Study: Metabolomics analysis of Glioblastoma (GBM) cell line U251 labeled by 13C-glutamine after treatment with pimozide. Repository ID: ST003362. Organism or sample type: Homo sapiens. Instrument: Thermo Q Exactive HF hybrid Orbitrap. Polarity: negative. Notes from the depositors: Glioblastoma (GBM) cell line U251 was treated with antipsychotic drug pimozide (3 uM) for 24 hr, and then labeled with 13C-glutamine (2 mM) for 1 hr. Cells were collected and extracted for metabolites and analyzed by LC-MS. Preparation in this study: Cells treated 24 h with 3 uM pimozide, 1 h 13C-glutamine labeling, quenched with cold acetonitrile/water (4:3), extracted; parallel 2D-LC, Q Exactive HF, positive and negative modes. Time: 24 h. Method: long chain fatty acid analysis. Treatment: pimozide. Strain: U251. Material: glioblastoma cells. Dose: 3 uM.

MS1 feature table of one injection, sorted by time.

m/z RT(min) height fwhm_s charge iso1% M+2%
376.130 14.78 1.3e5 2 - - -
535.463 14.78 1.2e5 3 - - -
373.187 14.78 9.3e4 3 - - -
317.161 14.78 8.6e4 6 - - -
615.459 14.78 2.9e5 4 - - -
461.362 14.78 1.4e5 2 - - -
297.243 14.78 9.5e4 2 - - -
351.221 14.78 9.4e4 6 - - -
455.084 14.78 9.1e4 3 - - -
405.224 14.79 3.4e5 5 - - -
215.093 14.79 1.8e5 13 - - -
267.233 14.79 1.4e5 3 - - -
223.020 14.79 9.9e4 12 - - -
331.141 14.79 8.9e4 7 - - -
313.240 14.79 8.4e4 1 - - -
243.124 14.79 7.7e4 3 - - -
391.206 14.79 1.3e5 1 - - -
375.133 14.79 9.1e4 2 - - -
389.181 14.79 8.7e4 1 - - -
317.125 14.79 7.9e4 17 - - -
628.419 14.79 7.7e4 3 - - -
585.365 14.79 3.3e5 3 1 35 -
273.135 14.79 1.2e5 3 - - -
487.225 14.79 1.1e5 5 - - -
345.156 14.79 1.0e5 3 - - -
420.241 14.79 7.8e4 4 - - -
506.362 14.79 1.8e5 3 - - -
340.211 14.79 1.6e5 2 - - -
347.171 14.79 1.0e5 4 - - -
406.226 14.79 9.3e4 5 - - -
339.009 14.79 8.7e4 85 - - -
287.032 14.79 8.0e4 11 - - -
727.447 14.79 7.3e4 1 - - -
361.188 14.79 6.5e4 3 - - -
211.098 14.80 8.4e4 11 - - -
241.109 14.80 9.3e4 10 - - -
239.129 14.80 9.1e4 10 - - -
279.008 14.80 8.2e4 84 - - -
229.108 14.80 7.6e4 5 - - -
335.016 14.80 6.2e4 11 - - -
